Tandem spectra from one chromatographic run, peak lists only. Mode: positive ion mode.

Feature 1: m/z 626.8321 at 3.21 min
120.082/0.05,129.100/0.04,136.075/0.05,237.122/0.11,238.124/0.05,280.137/0.04,352.150/0.04,477.996/0.04,541.009/0.06,542.015/0.06,622.025/0.06,623.033/0.54,624.035/1.00,625.037/0.09

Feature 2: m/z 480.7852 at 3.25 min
86.098/0.07,120.081/1.00,121.084/0.07,158.091/0.09,165.101/0.20,175.119/0.13,186.089/0.25,226.086/0.06,257.159/0.08,274.186/0.06,276.134/0.07,299.172/0.13,382.211/0.07,387.270/0.11

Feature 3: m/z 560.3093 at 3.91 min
133.088/0.04,144.078/0.05,557.297/0.06,557.813/0.04,560.311/1.00

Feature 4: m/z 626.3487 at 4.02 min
477.992/0.03,478.988/0.04,540.004/0.04,541.008/0.11,542.013/0.04,559.016/0.05,622.029/0.05,623.032/1.00,624.034/0.29,626.349/0.13

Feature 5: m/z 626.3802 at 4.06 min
478.993/0.03,540.003/0.03,541.008/0.10,622.033/0.04,623.033/1.00,624.035/0.28

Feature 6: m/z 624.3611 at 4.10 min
477.989/0.04,540.006/0.11,558.016/0.04,622.029/1.00

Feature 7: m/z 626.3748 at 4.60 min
89.060/0.03,133.087/0.04,177.112/0.03,478.992/0.03,541.008/0.12,559.020/0.04,622.028/0.05,623.032/1.00,624.033/0.28

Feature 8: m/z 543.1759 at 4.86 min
58.044/0.15,73.029/0.26,80.055/0.30,87.045/0.16,89.060/0.80,102.068/0.52,124.081/0.51,133.086/1.00,137.063/0.19,144.077/0.17,146.095/0.21,174.073/0.16,177.113/0.44,221.139/0.13

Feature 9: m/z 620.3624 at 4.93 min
89.061/0.20,124.081/0.19,133.086/0.40,144.077/0.19,146.094/0.15,166.090/0.15,177.112/0.25,393.971/0.17,415.973/0.14,455.987/0.17,475.993/0.22,477.989/0.38,540.006/1.00,558.017/0.35

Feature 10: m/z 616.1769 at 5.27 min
393.969/0.02,455.992/0.02,475.994/0.01,477.988/0.02,498.157/0.01,540.007/0.04,543.147/0.01,555.164/0.03,557.164/0.37,558.014/0.02,558.168/0.14,559.166/0.02,614.180/0.07,616.176/1.00

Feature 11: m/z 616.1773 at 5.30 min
393.970/0.02,477.987/0.01,498.150/0.02,540.005/0.02,555.170/0.02,556.167/0.01,557.163/0.37,558.169/0.14,559.167/0.03,614.181/0.07,616.177/1.00

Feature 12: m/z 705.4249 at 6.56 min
89.060/0.06,121.064/0.02,133.086/0.07,144.078/0.05,177.111/0.06,247.204/0.04,407.203/0.03,451.234/0.02,639.895/0.03,644.005/0.05,702.405/0.03,702.907/0.05,703.423/0.02,705.422/1.00

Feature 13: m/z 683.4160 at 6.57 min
89.062/0.04,133.085/0.06,144.078/0.04,165.090/0.03,177.114/0.03,247.207/0.05,291.234/0.03,451.238/0.04,617.369/0.03,640.346/0.02,680.400/0.07,680.892/0.05,681.413/0.04,683.410/1.00

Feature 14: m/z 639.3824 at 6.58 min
89.060/0.02,102.069/0.03,133.087/0.05,165.091/0.03,177.109/0.03,247.207/0.03,291.229/0.02,363.170/0.02,495.249/0.03,636.377/0.05,636.877/0.06,637.382/0.02,639.382/1.00

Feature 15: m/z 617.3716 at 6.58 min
177.112/0.05,331.956/0.08,351.960/0.06,393.970/0.21,413.975/0.11,415.969/0.11,455.988/0.12,475.994/0.16,477.985/0.34,540.004/0.86,558.015/0.30,614.361/0.06,615.361/0.05,617.369/1.00

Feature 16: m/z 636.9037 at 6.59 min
133.088/0.78,177.110/0.59,232.130/0.55,247.206/1.00,291.231/0.66,495.248/0.74

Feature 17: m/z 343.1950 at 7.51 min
211.069/0.04,223.066/0.05,241.078/0.04,343.195/1.00

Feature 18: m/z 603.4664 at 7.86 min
321.209/0.14,322.219/0.05,339.221/1.00,340.227/0.27,341.225/0.05,357.232/0.34,358.236/0.08

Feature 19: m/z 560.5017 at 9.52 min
559.516/0.04,560.502/1.00

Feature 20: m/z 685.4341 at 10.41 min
284.814/0.01,685.435/1.00

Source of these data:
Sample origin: Homo sapiens
Acquired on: impact
Clinical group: inflammatory bowel disease
Material: intestinal biopsy
Tags: IBD, Biopsy, GNPS, metabolomics
Accession: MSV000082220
